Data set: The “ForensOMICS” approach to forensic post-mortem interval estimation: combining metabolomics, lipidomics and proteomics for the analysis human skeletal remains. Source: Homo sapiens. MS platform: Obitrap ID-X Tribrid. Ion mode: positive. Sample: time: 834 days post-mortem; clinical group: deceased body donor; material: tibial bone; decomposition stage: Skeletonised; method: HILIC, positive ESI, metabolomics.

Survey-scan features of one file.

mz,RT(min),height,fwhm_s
798.4989,6.59,8.3e4,8
268.1758,6.59,8.1e4,3
880.6132,6.59,8.0e4,5
258.1803,6.59,7.9e4,5
415.2293,6.59,7.8e4,5
341.1811,6.60,1.8e5,8
120.0803,6.60,1.4e5,4
134.1171,6.64,1.3e5,4
142.0970,6.64,8.4e4,6
453.1696,6.64,8.4e4,4
567.3599,6.65,2.3e5,15
472.3117,6.65,8.7e4,4
709.4432,6.66,3.2e5,5
753.4691,6.66,3.1e5,5
552.3501,6.66,3.1e5,3
523.3339,6.66,2.6e5,4
621.3911,6.66,2.5e5,5
836.0846,6.66,2.3e5,3
189.1227,6.66,2.1e5,5
775.9840,6.66,2.1e5,22
820.0097,6.66,1.9e5,3
548.3916,6.66,1.7e5,5
128.0814,6.66,1.7e5,5
599.8798,6.66,1.5e5,4
814.5734,6.66,1.3e5,3
592.7522,6.66,1.2e5,4
272.2072,6.66,1.1e5,4
902.1241,6.66,9.8e4,8
800.5587,6.66,9.4e4,8
372.1873,6.66,8.8e4,4
705.0099,6.66,8.6e4,7
945.6484,6.66,7.5e4,3
731.4563,6.67,3.7e5,5
261.1549,6.67,3.6e5,6
665.9191,6.67,2.8e5,5
508.6585,6.67,2.6e5,22
797.4954,6.67,2.4e5,15
596.7106,6.67,2.2e5,19
171.0759,6.67,2.2e5,6
572.4302,6.67,2.2e5,2
611.3861,6.67,1.9e5,22
198.0867,6.67,1.8e5,5
511.3255,6.67,1.6e5,3
142.0494,6.67,1.5e5,6
879.6090,6.67,1.5e5,3
114.0545,6.67,1.4e5,6
640.4022,6.67,1.4e5,8
863.5343,6.67,1.2e5,16
577.8668,6.67,1.2e5,5
451.7885,6.67,1.1e5,2
371.2273,6.67,9.8e4,3
609.3863,6.67,9.3e4,4
506.3915,6.67,8.5e4,5
171.1234,6.67,7.9e4,5
865.5931,6.67,7.7e4,8
908.0623,6.67,7.5e4,6
254.0529,6.68,1.0e5,7
168.1126,6.70,1.3e5,6
139.0973,6.71,2.4e5,5
120.1015,6.74,3.5e5,10
127.0974,6.74,2.9e5,5
428.2131,6.74,1.4e5,9
302.1814,6.74,1.1e5,6
118.0970,6.75,2.8e5,5
144.1014,6.77,2.3e5,5
173.4611,6.77,1.8e5,3
245.1600,6.77,1.2e5,4
420.1848,6.77,1.0e5,5
102.0910,6.77,9.0e4,9
571.2470,6.78,2.5e5,4
652.4095,6.78,2.4e5,6
398.2027,6.78,2.3e5,5
754.4714,6.78,1.6e5,2
201.1592,6.78,1.2e5,5
372.2588,6.78,1.1e5,5
443.2604,6.78,1.0e5,5
656.5289,6.78,8.7e4,4
907.5606,6.78,7.8e4,3
594.3228,6.78,7.7e4,4
285.1548,6.78,7.2e4,6
734.3099,6.79,1.1e5,5
405.2605,6.82,1.4e5,3
172.1188,6.82,1.4e5,4
513.2689,6.82,9.4e4,5
515.2099,6.83,1.5e5,5
538.2859,6.84,7.5e4,5
126.0909,6.85,1.1e5,5
275.1594,6.85,1.1e5,4
168.1126,6.85,8.6e4,6
143.1175,6.87,9.8e4,6
258.1916,6.87,9.7e4,5
197.1279,6.87,8.2e4,5
412.2184,6.89,1.3e5,6
313.1497,6.89,1.1e5,6
200.1024,6.89,8.9e4,6
358.2074,6.89,8.1e4,7
521.7711,6.90,2.2e5,20
127.0722,6.90,2.1e5,5
570.7109,6.90,2.1e5,6
213.1339,6.90,8.6e4,6
